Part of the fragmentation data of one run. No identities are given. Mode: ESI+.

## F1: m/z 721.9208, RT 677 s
Peak;m/z;相対強度 (%)
1;159.092;100
2;248.140;53
3;721.920;45
4;231.113;39
5;300.171;24
6;691.895;22
7;272.177;16
8;130.066;11
9;132.081;8
10;547.300;5
11;399.239;4

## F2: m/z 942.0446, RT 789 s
Peak;m/z;相対強度 (%)
1;942.043;100
2;440.251;72
3;256.129;72
4;369.213;67
5;248.140;38
6;539.320;31
7;159.092;23
8;231.114;21
9;300.172;18
10;911.515;17
11;638.386;13
12;737.455;10
13;86.096;5

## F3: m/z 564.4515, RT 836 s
Peak;m/z;相対強度 (%)
1;428.332;100
2;295.225;29
3;311.189;20
4;329.200;14
5;283.195;11
6;223.100;5
7;133.065;5

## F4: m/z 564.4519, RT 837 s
Peak;m/z;相対強度 (%)
1;428.333;100
2;295.225;30
3;311.189;15
4;329.200;14
5;283.194;10
6;301.218;7
7;347.212;7
8;265.184;5
9;237.116;4

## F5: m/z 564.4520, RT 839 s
Peak;m/z;相対強度 (%)
1;428.333;100
2;295.225;21
3;311.189;15
4;329.201;14
5;283.195;12
6;265.185;6
7;241.111;4

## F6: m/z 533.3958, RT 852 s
Peak;m/z;相対強度 (%)
1;362.258;100
2;533.396;37
3;112.028;36
4;307.194;31
5;325.205;25
6;223.050;18
7;131.001;11
8;200.126;5
9;83.086;5

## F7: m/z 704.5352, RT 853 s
Peak;m/z;相対強度 (%)
1;365.266;100
2;362.258;34
3;533.395;22
4;237.143;11

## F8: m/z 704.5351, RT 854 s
Peak;m/z;相対強度 (%)
1;365.266;100
2;362.258;31
3;533.395;22
4;237.143;11

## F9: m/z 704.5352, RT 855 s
Peak;m/z;相対強度 (%)
1;365.266;100
2;362.258;32
3;533.394;22
4;237.143;11

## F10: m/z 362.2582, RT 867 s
Peak;m/z;相対強度 (%)
1;362.259;100
2;307.195;76
3;131.003;29

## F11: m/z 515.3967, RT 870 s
Peak;m/z;相対強度 (%)
1;112.029;100
2;350.258;64
3;223.050;28
4;515.396;14
5;121.034;8
6;295.195;8
7;85.102;5

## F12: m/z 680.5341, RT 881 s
Peak;m/z;相対強度 (%)
1;353.266;100
2;350.258;51
3;515.396;24
4;231.143;9

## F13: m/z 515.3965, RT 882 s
Peak;m/z;相対強度 (%)
1;350.258;100
2;231.143;39
3;515.395;34
4;112.028;28
5;223.049;25
6;295.195;20
7;387.242;18
8;131.001;14
9;313.206;13
10;331.216;7
11;95.085;5

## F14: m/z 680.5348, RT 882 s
Peak;m/z;相対強度 (%)
1;353.266;100
2;350.258;52
3;515.395;21
4;354.270;14
5;231.143;8

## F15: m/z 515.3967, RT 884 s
Peak;m/z;相対強度 (%)
1;350.258;100
2;231.144;53
3;112.028;36
4;515.396;35
5;223.049;29
6;295.194;23
7;387.241;22
8;313.205;18
9;131.002;17
10;240.149;7
11;95.086;6

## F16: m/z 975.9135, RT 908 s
Peak;m/z;相対強度 (%)
1;155.070;100
2;241.107;23

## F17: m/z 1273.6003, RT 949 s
Peak;m/z;相対強度 (%)
1;637.306;100
2;638.309;34
3;1273.602;33
4;581.243;14

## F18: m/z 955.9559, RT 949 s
Peak;m/z;相対強度 (%)
1;637.305;100
2;581.243;33

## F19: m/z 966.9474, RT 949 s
Peak;m/z;相対強度 (%)
1;637.306;100
2;659.287;79
3;966.946;49
4;581.244;35
5;654.332;4

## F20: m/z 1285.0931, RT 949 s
Peak;m/z;相対強度 (%)
1;637.306;100
2;659.288;62
3;1273.601;36
4;1285.096;16
5;581.242;11
6;966.446;8

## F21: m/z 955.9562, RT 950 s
Peak;m/z;相対強度 (%)
1;637.306;100
2;581.244;32

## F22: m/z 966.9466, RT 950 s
Peak;m/z;相対強度 (%)
1;637.306;100
2;659.288;73
3;966.946;52
4;581.244;35
5;654.336;5

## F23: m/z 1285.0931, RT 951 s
Peak;m/z;相対強度 (%)
1;637.306;100
2;659.288;69
3;1273.605;32
4;1285.097;17
5;581.246;10
6;966.446;8

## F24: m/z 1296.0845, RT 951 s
Peak;m/z;相対強度 (%)
1;659.289;100
2;660.292;36
3;977.937;12
4;661.295;7
5;637.307;6

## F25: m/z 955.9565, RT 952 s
Peak;m/z;相対強度 (%)
1;637.306;100
2;581.245;32

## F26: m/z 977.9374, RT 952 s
Peak;m/z;相対強度 (%)
1;659.289;100
2;977.938;52
3;660.292;36
4;637.307;7

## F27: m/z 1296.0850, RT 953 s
Peak;m/z;相対強度 (%)
1;659.288;100
2;660.291;37
3;977.437;14
4;637.306;8
5;1293.605;5

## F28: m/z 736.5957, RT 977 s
Peak;m/z;相対強度 (%)
1;381.297;100
2;378.289;32
3;557.442;15
4;245.159;4

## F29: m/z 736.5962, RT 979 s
Peak;m/z;相対強度 (%)
1;381.297;100
2;378.290;35
3;557.441;15

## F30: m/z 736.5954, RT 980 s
Peak;m/z;相対強度 (%)
1;381.297;100
2;378.289;28
3;557.442;14

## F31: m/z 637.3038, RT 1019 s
Peak;m/z;相対強度 (%)
1;637.304;100
2;393.087;56
3;337.024;47
4;147.117;30
5;83.049;5

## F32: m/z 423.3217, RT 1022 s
Peak;m/z;相対強度 (%)
1;423.322;100
2;199.053;10
3;70.065;2

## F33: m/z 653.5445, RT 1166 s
Peak;m/z;相対強度 (%)
1;119.086;100
2;115.086;27
3;653.547;15
4;70.065;5

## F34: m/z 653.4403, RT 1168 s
Peak;m/z;相対強度 (%)
1;119.085;100
2;115.087;14
3;653.440;12

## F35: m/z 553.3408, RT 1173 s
Peak;m/z;相対強度 (%)
1;553.341;100
2;497.280;25
3;441.217;14
4;223.063;4
5;371.102;3
6;281.052;3

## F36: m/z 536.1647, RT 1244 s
Peak;m/z;相対強度 (%)
1;281.051;100
2;299.061;75
3;147.065;47
4;149.045;39
5;73.046;34
6;503.106;25
7;326.967;15
8;536.165;15
9;519.137;14
10;221.084;12
11;344.977;11
12;415.036;9
13;225.042;9
14;341.017;6
15;359.028;6
16;265.021;5

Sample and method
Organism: Burkholderia cenocepacia
Acquired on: impact II
Study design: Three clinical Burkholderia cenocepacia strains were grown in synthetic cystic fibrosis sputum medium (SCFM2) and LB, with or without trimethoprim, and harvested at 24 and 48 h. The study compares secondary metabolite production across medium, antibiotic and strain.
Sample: time: 24 h; medium: SCFM2; extract: ethyl acetate liquid-liquid; dose: 30 uM; strain: K56-2
Title: Burkholderia trimethoprim SCFM2vsLB
MassIVE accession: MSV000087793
